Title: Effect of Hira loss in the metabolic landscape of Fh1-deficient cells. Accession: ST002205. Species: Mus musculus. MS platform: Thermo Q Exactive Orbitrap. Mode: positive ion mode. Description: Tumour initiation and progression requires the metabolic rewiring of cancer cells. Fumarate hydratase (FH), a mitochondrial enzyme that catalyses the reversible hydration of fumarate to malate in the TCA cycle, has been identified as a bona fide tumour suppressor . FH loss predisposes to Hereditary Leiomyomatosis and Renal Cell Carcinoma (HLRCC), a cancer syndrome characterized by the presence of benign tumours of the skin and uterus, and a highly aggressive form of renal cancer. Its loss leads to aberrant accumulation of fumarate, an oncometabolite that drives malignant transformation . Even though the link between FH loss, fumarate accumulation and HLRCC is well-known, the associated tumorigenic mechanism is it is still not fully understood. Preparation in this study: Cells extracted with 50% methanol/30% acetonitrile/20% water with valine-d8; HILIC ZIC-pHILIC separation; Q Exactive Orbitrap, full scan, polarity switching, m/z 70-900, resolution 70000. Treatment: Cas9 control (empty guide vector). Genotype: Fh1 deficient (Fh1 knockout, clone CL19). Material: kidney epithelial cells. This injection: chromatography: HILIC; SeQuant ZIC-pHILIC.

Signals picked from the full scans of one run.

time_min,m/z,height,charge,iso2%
10.73,252.997,8.3e5,-,-
10.73,276.195,7.3e5,-,-
10.73,275.103,3.5e5,-,-
10.73,446.186,3.1e5,-,-
10.73,300.194,2.9e5,-,-
10.73,193.133,2.8e5,-,-
10.73,122.081,2.5e5,-,-
10.73,289.139,2.2e5,-,-
10.73,374.062,2.1e5,-,-
10.75,316.161,6.3e5,-,-
10.75,433.203,5.0e5,-,-
10.75,219.097,3.4e5,-,-
10.75,244.118,3.2e5,-,-
10.75,428.275,2.7e5,-,-
10.75,346.020,2.0e5,-,-
10.77,360.149,1.8e6,-,-
10.77,163.060,3.8e5,-,-
10.77,447.160,2.5e5,-,-
10.77,261.159,2.5e5,-,-
10.77,399.144,2.5e5,-,-
10.77,212.177,2.4e5,-,-
10.77,300.202,2.1e5,-,-
10.79,162.076,2.0e6,-,-
10.79,134.045,1.6e6,-,-
10.79,343.123,1.0e6,-,-
10.79,144.065,4.7e5,-,-
10.79,165.102,2.6e5,-,-
10.79,285.147,2.5e5,-,-
10.79,212.069,2.2e5,-,-
10.81,151.096,4.9e5,-,-
10.81,385.196,2.9e5,-,-
10.81,405.172,2.3e5,-,-
10.83,88.076,1.7e6,-,-
10.83,98.984,1.0e6,-,-
10.83,325.112,6.1e5,-,-
10.83,275.052,3.0e5,-,-
10.83,145.133,2.4e5,-,-
10.84,491.156,2.2e6,1,-
10.84,180.102,3.5e5,-,-
10.86,264.054,6.4e5,-,-
